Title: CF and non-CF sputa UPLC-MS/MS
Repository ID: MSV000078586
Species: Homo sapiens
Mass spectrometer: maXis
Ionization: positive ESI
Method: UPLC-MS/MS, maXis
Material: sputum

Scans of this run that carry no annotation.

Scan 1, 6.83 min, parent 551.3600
104.1076 | 11; 117.9572 | 10; 120.9678 | 9; 140.9567 | 10; 155.0736 | 10; 171.0585 | 11; 184.0704 | 14; 265.0978 | 10; 268.9359 | 10; 287.0116 | 10; 301.1302 | 10; 301.1819 | 12; 341.2336 | 10; 378.3224 | 10; 401.2389 | 9; 419.2115 | 16; 427.5103 | 10; 453.1994 | 11; 473.5551 | 11; 475.2185 | 13; 504.2727 | 10; 551.3543 | 100

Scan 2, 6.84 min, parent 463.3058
111.0375 | 41; 116.0619 | 38; 121.0356 | 42; 125.0995 | 40; 136.9316 | 45; 156.0727 | 100; 186.0889 | 48; 194.1182 | 44; 199.0915 | 46; 206.9193 | 46; 224.9383 | 43; 243.1136 | 46; 267.8508 | 39; 294.3167 | 56; 299.8683 | 39; 300.1439 | 42; 312.2296 | 37; 312.3104 | 44; 315.8138 | 46; 337.1637 | 89; 433.1955 | 39; 445.3752 | 43

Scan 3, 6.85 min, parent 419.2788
125.0550 | 9; 142.0599 | 16; 143.0684 | 10; 150.0624 | 8; 155.0655 | 35; 171.0629 | 21; 195.8790 | 8; 198.9472 | 10; 199.1043 | 9; 210.8890 | 7; 210.9670 | 11; 221.0832 | 9; 227.9340 | 9; 235.0569 | 7; 271.1255 | 13; 293.1393 | 20; 301.1784 | 8; 343.1908 | 8; 379.1545 | 8; 396.4369 | 12; 399.3090 | 8; 419.2735 | 100

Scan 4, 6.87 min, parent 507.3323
104.1086 | 84; 130.0504 | 87; 139.0743 | 71; 142.0573 | 64; 169.0152 | 79; 173.0205 | 82; 184.0797 | 84; 244.1260 | 86; 260.2633 | 89; 261.0435 | 86; 298.9328 | 62; 333.2358 | 75; 339.2935 | 64; 365.6879 | 62; 381.1872 | 66; 401.7816 | 64; 415.1014 | 64; 423.1755 | 64; 456.4704 | 71; 467.8345 | 100; 472.8680 | 79; 505.4846 | 91

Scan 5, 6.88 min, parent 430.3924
97.0991 | 7; 123.1168 | 8; 143.1091 | 8; 144.0361 | 7; 171.1353 | 6; 207.8763 | 8; 242.1692 | 7; 252.8569 | 9; 254.8850 | 6; 264.2667 | 7; 281.6898 | 7; 287.8415 | 8; 298.2695 | 6; 298.3142 | 9; 299.1839 | 8; 301.2031 | 7; 311.2931 | 100; 312.2975 | 25; 313.2911 | 11; 317.0208 | 8; 368.2291 | 8; 387.1526 | 8

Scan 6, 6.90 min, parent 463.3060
111.0420 | 10; 128.0466 | 11; 186.0876 | 9; 191.1350 | 12; 223.0578 | 9; 240.9948 | 10; 250.9413 | 9; 283.1508 | 9; 285.8714 | 11; 285.9286 | 11; 294.3135 | 28; 294.9987 | 9; 295.3209 | 10; 312.3271 | 13; 327.1973 | 10; 337.1707 | 10; 365.1486 | 9; 370.0140 | 11; 392.3058 | 9; 435.1985 | 10; 440.2291 | 11; 463.3034 | 100

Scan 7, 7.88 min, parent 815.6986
74.0840 | 13; 129.0522 | 10; 158.9615 | 10; 167.0357 | 12; 168.0627 | 10; 184.0721 | 100; 185.0822 | 10; 186.0711 | 11; 197.0446 | 10; 207.9933 | 13; 220.0499 | 12; 249.0323 | 11; 264.2635 | 11; 274.0978 | 17; 334.1624 | 10; 366.1484 | 12; 460.8661 | 11; 531.2292 | 12; 605.5656 | 13; 633.5632 | 10; 672.4121 | 16; 815.7096 | 12

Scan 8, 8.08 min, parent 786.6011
98.9877 | 14; 109.1015 | 10; 111.1111 | 14; 124.9998 | 13; 137.1299 | 10; 167.1486 | 11; 184.0729 | 100; 185.0839 | 21; 211.2132 | 12; 265.2540 | 14; 313.1941 | 11; 320.2623 | 11; 337.2782 | 12; 339.2857 | 11; 389.3108 | 12; 421.1898 | 12; 430.8900 | 13; 602.5306 | 12; 603.5320 | 14; 606.5608 | 31; 730.4404 | 15; 786.6078 | 12

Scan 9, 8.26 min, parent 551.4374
141.0907 | 4; 198.8882 | 5; 205.0240 | 4; 237.2757 | 5; 240.2365 | 4; 258.2581 | 5; 293.1832 | 6; 293.3058 | 4; 295.1446 | 6; 295.1919 | 100; 296.1938 | 18; 313.2028 | 74; 314.2041 | 23; 315.2133 | 6; 331.2149 | 45; 332.2110 | 17; 349.2188 | 13; 359.3709 | 4; 376.3985 | 11; 394.4063 | 4; 417.3118 | 5; 443.1534 | 5

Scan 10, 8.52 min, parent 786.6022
125.0019 | 9; 151.1537 | 14; 155.0096 | 8; 158.9591 | 10; 163.1487 | 11; 184.0746 | 100; 185.0732 | 12; 313.2773 | 9; 339.2680 | 8; 339.2936 | 10; 341.2970 | 10; 352.2777 | 8; 389.3773 | 10; 483.2523 | 10; 523.2241 | 10; 600.5596 | 8; 602.5263 | 8; 603.5364 | 18; 604.5360 | 15; 605.5511 | 47; 606.5634 | 9; 784.5839 | 11

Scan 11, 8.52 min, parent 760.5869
146.9816 | 12; 170.9965 | 11; 183.9233 | 8; 184.0728 | 100; 185.0730 | 15; 220.9300 | 9; 221.0808 | 7; 320.3084 | 8; 339.2897 | 8; 392.2947 | 10; 397.2381 | 11; 401.2238 | 8; 402.2084 | 8; 435.8664 | 10; 467.8217 | 10; 477.2594 | 9; 478.3332 | 11; 575.6499 | 10; 713.3887 | 8; 735.9276 | 9; 753.7905 | 8; 758.5540 | 9

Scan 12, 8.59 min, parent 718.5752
125.0029 | 16; 135.1181 | 8; 183.8586 | 9; 184.0708 | 100; 185.0735 | 14; 252.2723 | 9; 256.9404 | 6; 272.2505 | 6; 274.0946 | 6; 303.1081 | 9; 340.2945 | 7; 358.3001 | 14; 381.0398 | 6; 385.2331 | 38; 386.2365 | 24; 389.2086 | 8; 452.1932 | 7; 478.0549 | 9; 492.8259 | 8; 524.2072 | 7; 542.1858 | 6; 558.5388 | 7

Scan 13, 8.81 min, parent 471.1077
98.9836 | 6; 107.0853 | 6; 116.0520 | 41; 117.0498 | 6; 118.0472 | 6; 129.1425 | 5; 132.9811 | 6; 171.9990 | 9; 172.1143 | 100; 173.1164 | 9; 174.1138 | 10; 180.9548 | 7; 183.0341 | 5; 193.0310 | 5; 196.0296 | 6; 242.9775 | 6; 258.1083 | 6; 268.0237 | 7; 286.0300 | 15; 333.2284 | 7; 376.2985 | 5; 413.3040 | 7

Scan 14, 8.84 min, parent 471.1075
100.0192 | 8; 116.0022 | 8; 116.0503 | 25; 117.0544 | 9; 171.1083 | 11; 172.1136 | 100; 173.1179 | 15; 174.1105 | 9; 175.1197 | 8; 184.8874 | 9; 189.0208 | 10; 190.9204 | 9; 205.9368 | 8; 208.0800 | 11; 210.0642 | 8; 286.0342 | 9; 287.0323 | 7; 376.2895 | 11; 377.2871 | 8; 385.2479 | 8; 394.3102 | 10; 471.1138 | 11

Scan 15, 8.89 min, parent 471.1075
104.1038 | 8; 109.1016 | 8; 116.0525 | 81; 117.0523 | 8; 128.1463 | 21; 138.0117 | 7; 161.1027 | 8; 172.1151 | 100; 173.1141 | 14; 174.1224 | 9; 268.0175 | 7; 271.0194 | 8; 272.0144 | 7; 278.9762 | 8; 282.1108 | 8; 286.0356 | 7; 324.2108 | 8; 333.1345 | 10; 394.2922 | 10; 410.2213 | 9; 426.1842 | 8; 429.1990 | 8

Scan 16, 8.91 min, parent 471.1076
116.0518 | 51; 128.1456 | 11; 129.1494 | 10; 142.0051 | 10; 172.0671 | 11; 172.1146 | 100; 173.1154 | 9; 175.0829 | 11; 180.9042 | 10; 184.8767 | 9; 216.0297 | 10; 218.0749 | 10; 235.0423 | 12; 268.0157 | 9; 270.2820 | 10; 279.2220 | 11; 286.0280 | 16; 314.3037 | 9; 323.2375 | 11; 369.2643 | 12; 374.3032 | 8; 471.1057 | 9

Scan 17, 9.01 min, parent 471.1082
116.0518 | 52; 117.0564 | 10; 117.8882 | 14; 128.1453 | 10; 155.1059 | 11; 157.0788 | 11; 166.9991 | 9; 172.1129 | 100; 173.1189 | 30; 196.9299 | 12; 204.9434 | 12; 217.9657 | 11; 250.1221 | 10; 270.2977 | 15; 316.9637 | 9; 336.6787 | 11; 338.1949 | 10; 360.1709 | 9; 394.3076 | 11; 395.3212 | 11; 397.2810 | 10; 413.3037 | 10

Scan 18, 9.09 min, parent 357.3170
105.0265 | 30; 109.1009 | 28; 113.0687 | 26; 116.0102 | 27; 123.1118 | 25; 137.1292 | 28; 151.1506 | 28; 162.1055 | 35; 182.1144 | 29; 188.7903 | 48; 188.9297 | 28; 189.1458 | 82; 191.1504 | 27; 198.1536 | 100; 203.8406 | 28; 206.1471 | 34; 207.1538 | 34; 217.1701 | 31; 238.1338 | 27; 259.1692 | 24; 331.2008 | 29; 355.0961 | 32

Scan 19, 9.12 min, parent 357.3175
107.0830 | 31; 109.1031 | 25; 111.0817 | 31; 121.0683 | 44; 122.1012 | 25; 177.1409 | 31; 189.1488 | 89; 190.1487 | 28; 198.1520 | 100; 204.0909 | 24; 206.7663 | 26; 207.1595 | 66; 208.1569 | 26; 216.1694 | 58; 226.1148 | 29; 233.2186 | 37; 240.1363 | 32; 241.0865 | 25; 280.1523 | 28; 296.1772 | 29; 302.3113 | 33; 308.1835 | 30

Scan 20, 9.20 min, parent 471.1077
90.9766 | 13; 109.0266 | 14; 116.0508 | 73; 128.1433 | 13; 128.1590 | 12; 156.9843 | 13; 172.1154 | 100; 173.1187 | 13; 178.0824 | 13; 218.0718 | 11; 222.9908 | 11; 225.0342 | 11; 252.8127 | 13; 273.0222 | 11; 280.0134 | 12; 305.1312 | 22; 341.2245 | 19; 347.3416 | 12; 361.1856 | 22; 367.1346 | 12; 413.2810 | 12; 471.1028 | 18

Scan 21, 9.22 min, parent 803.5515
91.0600 | 4; 121.1058 | 5; 148.1151 | 4; 184.0726 | 100; 185.0765 | 16; 255.2470 | 5; 288.9154 | 4; 330.2762 | 5; 338.1660 | 4; 361.2684 | 6; 385.2672 | 4; 387.2932 | 7; 413.2648 | 60; 414.2670 | 26; 437.2872 | 5; 485.3484 | 5; 749.5368 | 4; 801.5422 | 4

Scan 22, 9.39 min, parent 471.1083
116.0523 | 35; 120.9918 | 13; 128.1415 | 28; 158.9812 | 13; 169.0252 | 12; 172.1141 | 100; 173.1141 | 12; 177.1622 | 14; 180.1314 | 9; 184.8923 | 11; 219.0661 | 10; 259.2881 | 12; 268.0395 | 8; 288.9960 | 13; 296.7799 | 9; 319.1517 | 13; 321.2087 | 9; 386.1843 | 11; 426.4168 | 9; 431.3386 | 11; 469.3057 | 11; 469.3869 | 37

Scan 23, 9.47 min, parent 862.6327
184.0707 | 4; 264.2676 | 100; 265.2720 | 15; 282.2798 | 11; 490.4989 | 5; 502.4969 | 16; 503.5041 | 6; 520.5075 | 74; 521.5102 | 48; 522.5104 | 10; 538.5131 | 4; 844.6055 | 13; 846.6028 | 5

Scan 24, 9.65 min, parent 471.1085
100.1065 | 9; 104.0649 | 11; 105.8989 | 11; 114.0417 | 13; 116.0062 | 13; 116.0524 | 46; 122.0683 | 9; 128.1434 | 13; 137.1342 | 12; 152.0202 | 9; 172.1145 | 100; 173.1146 | 10; 174.1070 | 13; 185.0114 | 10; 195.1698 | 9; 198.1065 | 10; 204.9386 | 11; 209.0820 | 10; 268.0233 | 10; 286.0285 | 13; 302.8719 | 11; 469.3785 | 11

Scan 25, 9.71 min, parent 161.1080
101.0320 | 11; 104.0528 | 12; 106.0671 | 16; 117.0540 | 15; 118.0660 | 14; 120.0824 | 13; 121.0870 | 12; 130.0503 | 11; 130.0684 | 25; 131.0597 | 46; 132.0815 | 11; 133.0728 | 9; 133.9759 | 9; 143.0732 | 13; 144.0786 | 22; 145.0736 | 90; 146.0833 | 100; 147.0808 | 11; 147.1025 | 15; 158.0999 | 10; 159.0911 | 13; 161.1051 | 51

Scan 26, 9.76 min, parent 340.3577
92.0573 | 8; 97.1011 | 9; 102.0895 | 14; 114.9593 | 8; 116.1051 | 8; 130.1231 | 7; 130.9980 | 7; 135.1183 | 9; 137.9579 | 7; 139.1119 | 11; 170.9783 | 8; 173.1802 | 7; 175.0802 | 8; 184.8956 | 7; 200.0910 | 8; 212.1999 | 7; 228.2257 | 7; 237.1110 | 8; 270.2786 | 8; 283.1037 | 9; 300.7547 | 8; 340.3553 | 100

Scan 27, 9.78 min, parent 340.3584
97.0990 | 5; 102.0919 | 24; 103.0949 | 6; 107.0840 | 5; 111.0816 | 5; 111.1172 | 10; 116.1067 | 6; 121.1004 | 5; 130.1197 | 8; 144.1339 | 5; 153.9958 | 5; 165.1565 | 5; 166.0599 | 5; 172.1666 | 9; 186.1838 | 5; 200.2043 | 5; 231.9664 | 5; 247.8753 | 6; 254.1329 | 5; 324.0743 | 5; 326.1794 | 6; 340.3575 | 100

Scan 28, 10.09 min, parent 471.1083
54.9486 | 13; 116.0512 | 63; 117.0454 | 11; 128.1420 | 22; 129.1460 | 14; 150.0382 | 10; 165.1257 | 11; 172.1130 | 100; 184.8860 | 11; 200.9497 | 10; 221.9152 | 10; 227.1931 | 12; 284.2891 | 12; 288.0369 | 13; 318.8076 | 12; 329.1709 | 11; 346.3707 | 12; 360.0956 | 11; 363.7922 | 10; 368.8014 | 12; 469.3335 | 18; 471.1083 | 10

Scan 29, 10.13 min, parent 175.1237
91.0564 | 10; 100.9599 | 11; 104.0425 | 13; 105.0471 | 10; 117.0547 | 15; 118.0620 | 15; 120.0629 | 13; 133.0725 | 10; 144.0813 | 11; 145.0742 | 62; 146.0841 | 18; 148.0953 | 12; 156.0737 | 11; 157.0862 | 16; 158.0962 | 29; 159.0901 | 100; 160.0987 | 95; 161.1039 | 31; 162.1236 | 10; 172.1004 | 13; 173.1065 | 25; 175.1203 | 57

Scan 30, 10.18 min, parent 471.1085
116.0530 | 39; 128.1427 | 16; 154.1187 | 11; 172.1140 | 100; 173.1170 | 16; 174.1149 | 10; 175.0347 | 8; 185.0246 | 10; 208.1738 | 9; 223.0952 | 9; 236.9862 | 11; 252.2648 | 8; 267.9974 | 10; 268.0222 | 15; 283.0053 | 8; 286.0312 | 10; 288.0192 | 11; 315.1524 | 8; 318.7924 | 9; 382.9582 | 9; 469.3276 | 14; 469.3996 | 8

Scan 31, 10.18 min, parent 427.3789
95.0855 | 12; 97.0646 | 10; 105.0306 | 10; 105.0673 | 10; 107.9625 | 11; 121.0988 | 28; 139.1106 | 100; 140.1152 | 10; 147.1165 | 11; 149.0961 | 23; 156.0083 | 11; 157.1196 | 21; 163.1505 | 10; 165.0894 | 10; 167.1040 | 20; 185.1164 | 43; 186.1212 | 14; 203.1265 | 36; 225.0541 | 11; 228.9193 | 11; 275.0226 | 12; 425.2827 | 16

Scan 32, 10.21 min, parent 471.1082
70.9357 | 10; 116.0506 | 43; 118.0478 | 9; 128.1406 | 17; 158.9861 | 8; 172.1150 | 100; 173.1145 | 26; 204.0908 | 8; 244.2620 | 12; 252.0377 | 10; 257.0319 | 10; 264.2668 | 13; 268.0158 | 13; 271.0236 | 8; 288.0381 | 10; 329.1737 | 16; 410.3405 | 12; 429.3002 | 14; 435.3210 | 8; 469.2664 | 9; 469.3295 | 9; 471.1061 | 21

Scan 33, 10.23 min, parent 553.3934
104.9984 | 11; 121.1014 | 11; 149.1309 | 11; 152.0817 | 11; 156.9842 | 13; 214.9900 | 15; 226.9504 | 14; 263.1919 | 32; 270.2774 | 32; 296.2976 | 13; 311.2960 | 18; 313.1793 | 100; 314.1826 | 15; 344.3380 | 13; 355.0675 | 14; 434.9778 | 12; 483.3391 | 14; 518.5301 | 11; 550.6259 | 23; 551.3605 | 13; 551.6337 | 38; 553.3883 | 35

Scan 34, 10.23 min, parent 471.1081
116.0518 | 40; 117.0559 | 11; 118.0481 | 22; 123.0372 | 11; 128.1409 | 15; 129.9855 | 25; 147.1147 | 12; 163.0546 | 12; 171.0093 | 12; 172.0825 | 14; 172.1140 | 100; 173.0020 | 13; 173.1129 | 11; 184.8866 | 14; 220.0025 | 13; 223.1257 | 16; 235.0358 | 12; 245.2365 | 13; 315.1500 | 12; 329.1818 | 11; 457.2650 | 11; 469.3194 | 12

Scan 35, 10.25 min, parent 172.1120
93.0598 | 14; 104.0478 | 12; 115.0564 | 10; 116.0603 | 27; 129.0688 | 20; 130.0633 | 23; 131.0741 | 18; 143.0748 | 14; 144.0767 | 10; 145.0764 | 40; 146.0843 | 11; 147.0923 | 15; 148.1151 | 12; 155.0626 | 28; 156.0797 | 25; 157.0885 | 16; 158.0956 | 50; 159.0908 | 100; 160.1001 | 49; 160.9788 | 11; 170.0936 | 12; 172.1127 | 22

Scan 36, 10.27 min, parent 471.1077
108.9415 | 13; 116.0518 | 52; 117.0568 | 19; 122.0905 | 9; 147.0858 | 11; 155.0664 | 11; 158.8437 | 9; 171.1056 | 11; 172.1152 | 100; 173.1125 | 15; 174.1076 | 11; 184.0743 | 9; 190.1654 | 10; 212.1360 | 9; 269.1353 | 12; 270.1346 | 10; 270.2850 | 10; 281.0392 | 10; 286.0391 | 14; 329.1662 | 9; 412.3021 | 10; 413.2597 | 9

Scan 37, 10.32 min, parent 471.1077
116.0521 | 53; 152.1454 | 8; 172.1148 | 100; 173.1228 | 15; 174.1523 | 7; 177.0910 | 8; 234.9382 | 8; 235.1364 | 8; 262.8361 | 9; 268.0236 | 10; 280.1162 | 8; 286.0448 | 13; 288.0302 | 7; 300.9889 | 11; 305.1505 | 9; 329.1745 | 9; 348.2610 | 7; 385.1845 | 9; 397.2058 | 9; 431.1286 | 8; 434.2645 | 8; 469.4612 | 9

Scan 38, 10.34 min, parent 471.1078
116.0530 | 54; 128.1384 | 27; 135.0067 | 12; 156.9863 | 13; 165.1611 | 12; 169.0793 | 11; 172.1146 | 100; 173.1167 | 16; 174.1098 | 18; 202.1266 | 11; 209.0760 | 12; 225.1140 | 14; 244.2620 | 12; 245.2888 | 13; 247.1394 | 12; 267.8733 | 13; 270.0226 | 23; 286.0375 | 21; 297.2527 | 12; 311.2179 | 13; 469.3854 | 18; 469.4648 | 14

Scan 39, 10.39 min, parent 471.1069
110.8948 | 10; 116.0521 | 24; 116.9999 | 7; 117.0534 | 10; 123.1163 | 7; 128.1383 | 9; 133.0817 | 8; 134.9974 | 10; 156.9887 | 9; 172.1141 | 100; 173.1180 | 15; 174.1072 | 8; 175.0269 | 8; 226.2463 | 8; 284.0169 | 8; 286.0279 | 9; 288.0363 | 9; 330.1703 | 10; 338.8016 | 10; 363.7800 | 8; 385.1763 | 8; 469.3734 | 15

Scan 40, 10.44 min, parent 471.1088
99.0250 | 8; 109.1012 | 11; 116.0513 | 10; 117.0561 | 10; 122.0970 | 8; 129.0655 | 12; 172.1146 | 100; 174.1102 | 18; 202.0676 | 8; 203.0356 | 14; 210.1475 | 10; 250.1826 | 10; 265.9470 | 10; 268.0235 | 8; 273.1631 | 8; 286.0312 | 10; 288.0369 | 10; 310.8045 | 8; 371.1577 | 12; 411.1635 | 9; 453.3350 | 10; 469.3653 | 9

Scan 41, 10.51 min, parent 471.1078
88.0432 | 9; 94.9940 | 11; 116.0530 | 45; 117.0562 | 29; 123.1189 | 9; 128.1434 | 23; 139.0789 | 9; 148.9561 | 13; 162.9911 | 11; 172.1147 | 100; 173.1140 | 13; 174.1090 | 16; 182.8915 | 10; 206.9710 | 9; 216.1346 | 15; 238.9087 | 8; 266.0120 | 13; 268.0336 | 11; 286.0302 | 9; 290.7945 | 9; 454.2249 | 8; 469.3021 | 11

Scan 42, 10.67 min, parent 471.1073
57.9153 | 11; 107.9614 | 10; 109.1010 | 12; 116.0525 | 49; 117.0534 | 9; 117.9549 | 13; 118.0472 | 9; 129.9842 | 11; 132.9842 | 13; 172.1129 | 100; 173.1193 | 19; 182.9637 | 10; 234.0392 | 13; 236.9631 | 10; 237.9744 | 11; 257.9733 | 12; 284.0101 | 11; 296.1941 | 12; 343.1166 | 12; 344.2079 | 10; 469.4003 | 11; 471.1053 | 16

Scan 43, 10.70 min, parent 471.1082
67.9492 | 8; 116.0527 | 39; 122.0899 | 9; 126.1266 | 8; 165.9182 | 8; 172.0660 | 8; 172.1134 | 100; 173.1137 | 10; 174.1042 | 10; 177.1643 | 9; 188.2221 | 9; 228.9491 | 10; 246.8387 | 8; 249.9167 | 16; 252.9662 | 9; 260.1238 | 8; 270.0252 | 9; 315.1520 | 10; 319.1862 | 9; 424.3398 | 8; 469.3275 | 11; 471.1026 | 8

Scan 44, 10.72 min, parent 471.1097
116.0523 | 35; 123.9366 | 8; 128.1443 | 10; 129.9867 | 9; 131.1617 | 8; 135.0045 | 9; 137.1272 | 11; 156.1379 | 10; 158.9662 | 13; 172.0667 | 8; 172.1144 | 100; 173.1208 | 11; 174.1128 | 8; 216.9187 | 10; 249.1354 | 11; 253.9931 | 8; 265.9663 | 9; 315.0791 | 9; 387.2171 | 9; 389.1568 | 8; 469.3103 | 8; 471.1053 | 33

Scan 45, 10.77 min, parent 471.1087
116.0521 | 52; 117.0540 | 9; 123.9411 | 10; 128.1430 | 15; 129.9875 | 37; 158.9637 | 9; 162.9936 | 9; 172.1140 | 100; 173.1156 | 29; 174.1156 | 8; 175.0090 | 10; 175.1142 | 9; 200.9497 | 9; 270.0200 | 9; 270.1932 | 9; 287.0253 | 10; 293.0814 | 9; 379.3186 | 10; 380.3253 | 12; 443.2126 | 9; 454.3945 | 10; 471.1134 | 10

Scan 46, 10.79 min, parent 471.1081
103.8966 | 9; 107.9657 | 10; 116.0532 | 36; 117.0569 | 12; 128.1400 | 14; 128.9502 | 10; 129.9889 | 7; 172.1140 | 100; 172.1396 | 12; 173.1147 | 27; 174.1121 | 9; 189.0121 | 8; 190.0388 | 10; 239.1666 | 11; 243.1073 | 9; 286.0439 | 9; 288.0302 | 8; 311.2954 | 10; 385.1378 | 8; 396.1478 | 8; 469.2498 | 7; 469.3970 | 10

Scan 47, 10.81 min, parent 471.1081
116.0522 | 36; 118.0431 | 11; 128.1434 | 19; 171.9983 | 11; 172.1140 | 100; 172.8810 | 12; 172.9804 | 17; 173.1183 | 32; 174.1134 | 12; 181.0825 | 11; 208.0818 | 11; 212.0076 | 11; 252.0468 | 14; 286.0306 | 12; 287.0242 | 11; 291.8083 | 12; 293.9935 | 10; 298.0243 | 14; 315.0782 | 12; 328.9316 | 13; 415.2048 | 11; 471.1030 | 20

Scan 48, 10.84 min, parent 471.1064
65.0628 | 13; 114.0015 | 12; 116.0518 | 100; 128.1437 | 10; 129.1491 | 10; 129.9868 | 14; 132.8389 | 15; 138.1329 | 13; 161.1301 | 9; 172.1144 | 93; 173.1173 | 44; 174.1092 | 17; 175.1220 | 12; 200.8566 | 9; 213.0172 | 10; 285.1951 | 10; 287.0285 | 11; 287.1431 | 10; 289.0334 | 9; 424.3048 | 11; 439.1186 | 12; 471.1046 | 10

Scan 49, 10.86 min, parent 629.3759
112.9949 | 6; 129.9808 | 9; 133.0864 | 7; 158.9737 | 6; 188.9273 | 7; 199.0060 | 9; 235.0903 | 6; 243.9422 | 5; 284.2619 | 6; 296.8348 | 7; 356.0757 | 6; 359.2163 | 6; 408.7430 | 6; 460.2332 | 6; 499.2427 | 7; 511.2770 | 6; 565.0754 | 6; 583.5197 | 6; 593.5214 | 7; 610.4152 | 7; 616.5864 | 5; 629.3680 | 100

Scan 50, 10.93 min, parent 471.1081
116.0535 | 50; 117.0540 | 15; 118.0459 | 15; 129.9868 | 28; 137.1087 | 11; 148.0786 | 15; 161.1276 | 12; 172.1146 | 100; 173.1171 | 14; 174.1102 | 21; 200.0260 | 11; 217.0536 | 12; 217.9217 | 14; 246.9711 | 11; 269.0289 | 12; 270.0157 | 14; 287.1128 | 13; 288.0302 | 14; 371.1616 | 13; 455.3105 | 13; 469.3388 | 11; 471.1040 | 15

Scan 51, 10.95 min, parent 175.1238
104.0514 | 9; 105.0473 | 8; 118.0676 | 15; 119.0651 | 8; 120.0815 | 8; 131.0670 | 8; 132.0780 | 14; 133.0789 | 15; 134.0975 | 15; 135.1001 | 9; 142.0683 | 8; 145.0758 | 49; 146.0920 | 27; 147.0862 | 17; 148.0811 | 7; 157.0889 | 10; 158.0942 | 40; 159.0918 | 94; 160.0984 | 100; 161.0991 | 10; 173.1080 | 11; 175.1213 | 51

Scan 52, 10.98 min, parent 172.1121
91.0543 | 12; 103.0550 | 10; 107.0709 | 11; 115.0558 | 19; 116.0592 | 17; 117.0577 | 15; 119.0613 | 13; 128.0671 | 11; 132.0780 | 16; 141.0735 | 13; 143.0707 | 18; 144.0639 | 18; 145.0741 | 35; 154.0700 | 11; 155.0593 | 27; 156.0800 | 53; 157.0874 | 38; 158.0938 | 36; 159.0919 | 100; 160.0981 | 69; 170.0974 | 10; 172.1107 | 39

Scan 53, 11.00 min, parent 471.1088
107.0659 | 6; 107.9629 | 7; 116.0517 | 49; 117.0505 | 7; 128.1421 | 15; 158.9601 | 9; 172.1120 | 100; 173.1191 | 7; 174.1118 | 14; 174.9997 | 8; 182.8901 | 7; 195.9667 | 9; 218.0963 | 8; 249.9210 | 8; 268.0192 | 8; 273.7465 | 7; 286.0232 | 6; 301.1315 | 7; 423.2740 | 8; 468.6653 | 6; 469.3156 | 8; 469.3846 | 7

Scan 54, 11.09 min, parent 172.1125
91.0543 | 17; 114.0461 | 17; 115.0526 | 27; 116.0586 | 20; 117.0630 | 17; 120.0815 | 22; 128.0590 | 23; 129.0679 | 27; 130.0666 | 16; 134.0957 | 16; 142.0610 | 18; 144.0794 | 29; 145.0765 | 54; 146.0849 | 45; 155.0628 | 30; 156.0798 | 34; 157.0898 | 31; 159.0913 | 65; 160.0975 | 100; 167.0738 | 17; 170.0956 | 21; 172.1129 | 32

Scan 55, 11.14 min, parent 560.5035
107.9675 | 6; 132.0739 | 4; 132.9851 | 10; 174.9583 | 5; 252.1131 | 4; 277.2963 | 7; 289.1508 | 4; 295.0891 | 5; 298.2749 | 4; 357.1640 | 4; 372.1609 | 4; 478.4481 | 8; 491.5878 | 6; 501.4658 | 5; 522.9165 | 7; 533.2866 | 6; 542.4791 | 5; 557.3660 | 4; 557.5350 | 5; 558.4763 | 4; 558.9071 | 5; 560.4965 | 100

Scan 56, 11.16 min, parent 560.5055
109.0987 | 59; 149.9523 | 75; 156.9859 | 79; 174.0098 | 98; 184.8864 | 71; 186.0945 | 91; 192.1855 | 57; 216.9208 | 61; 219.0644 | 95; 228.9913 | 84; 243.9476 | 100; 264.8994 | 55; 265.9557 | 57; 270.2345 | 80; 282.2628 | 79; 307.3000 | 77; 365.2221 | 96; 372.1685 | 84; 543.4244 | 66; 557.4456 | 82; 558.2864 | 71; 558.4744 | 61

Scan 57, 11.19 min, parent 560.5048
129.9846 | 4; 139.9152 | 5; 153.0471 | 4; 158.9690 | 4; 189.0152 | 5; 217.0479 | 5; 254.0505 | 4; 305.2549 | 6; 357.1581 | 7; 415.2147 | 4; 475.3102 | 4; 502.2701 | 3; 503.5768 | 6; 518.4623 | 4; 535.3163 | 5; 542.4771 | 4; 554.1053 | 3; 557.4765 | 4; 558.3267 | 4; 558.4254 | 4; 558.4912 | 4; 560.4972 | 100

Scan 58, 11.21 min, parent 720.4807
184.0721 | 38; 307.1081 | 8; 361.2693 | 9; 363.1682 | 14; 364.2586 | 7; 382.9396 | 7; 390.1734 | 7; 439.2141 | 9; 476.2595 | 11; 495.2621 | 52; 496.2683 | 19; 551.3229 | 34; 552.1259 | 7; 552.3293 | 28; 606.9648 | 8; 607.3871 | 33; 608.3936 | 18; 609.3876 | 9; 663.4564 | 27; 664.4520 | 20; 665.4547 | 11; 720.4757 | 100

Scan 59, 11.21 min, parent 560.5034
122.0991 | 8; 122.8452 | 6; 158.9637 | 8; 163.1102 | 8; 177.1146 | 7; 203.0695 | 8; 209.1165 | 6; 225.1142 | 8; 243.1136 | 9; 243.9453 | 7; 250.9467 | 6; 295.0899 | 7; 320.1404 | 7; 345.1204 | 8; 358.1467 | 6; 365.3146 | 6; 423.2482 | 8; 461.3391 | 8; 487.3914 | 6; 558.4481 | 8; 558.5703 | 8; 560.4957 | 100

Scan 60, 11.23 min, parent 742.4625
123.1161 | 19; 129.9862 | 18; 158.9606 | 18; 164.0024 | 18; 175.9619 | 28; 184.0698 | 100; 185.0743 | 20; 188.0366 | 19; 194.9997 | 19; 273.8460 | 25; 278.1844 | 19; 284.9958 | 20; 332.2907 | 21; 390.8323 | 24; 446.2722 | 19; 541.7936 | 18; 601.5055 | 31; 604.3246 | 22; 618.8236 | 18; 683.4982 | 27; 726.2009 | 19; 727.2946 | 26

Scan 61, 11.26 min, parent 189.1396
93.0537 | 12; 100.9550 | 19; 116.0552 | 19; 117.0570 | 20; 118.0649 | 12; 119.0576 | 12; 122.9419 | 13; 131.0497 | 12; 132.0688 | 17; 144.0783 | 13; 145.0726 | 51; 145.0882 | 20; 146.0855 | 18; 147.0871 | 21; 154.0643 | 14; 159.0879 | 100; 160.1004 | 57; 171.0916 | 34; 172.0988 | 18; 173.1049 | 65; 174.1136 | 60; 187.1261 | 18

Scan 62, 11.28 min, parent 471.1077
116.0508 | 74; 117.0578 | 11; 117.9639 | 12; 122.0905 | 16; 128.1405 | 27; 129.1380 | 16; 150.9996 | 12; 172.1136 | 100; 173.1225 | 12; 174.1051 | 11; 175.1143 | 13; 182.9588 | 13; 184.8829 | 14; 199.0008 | 13; 210.0670 | 15; 223.1495 | 13; 268.0238 | 14; 280.0998 | 11; 287.0255 | 13; 322.2367 | 13; 452.4297 | 12; 469.3813 | 11

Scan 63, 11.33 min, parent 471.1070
56.0834 | 12; 116.0507 | 59; 117.0513 | 20; 118.0465 | 11; 129.0469 | 10; 129.9839 | 12; 158.1192 | 12; 161.0184 | 10; 172.1114 | 100; 173.1163 | 13; 175.9513 | 10; 208.0817 | 10; 210.0688 | 15; 268.0244 | 13; 270.0175 | 12; 286.0357 | 11; 288.0525 | 9; 295.0206 | 11; 304.8227 | 10; 385.1754 | 10; 471.1007 | 13; 471.1086 | 14
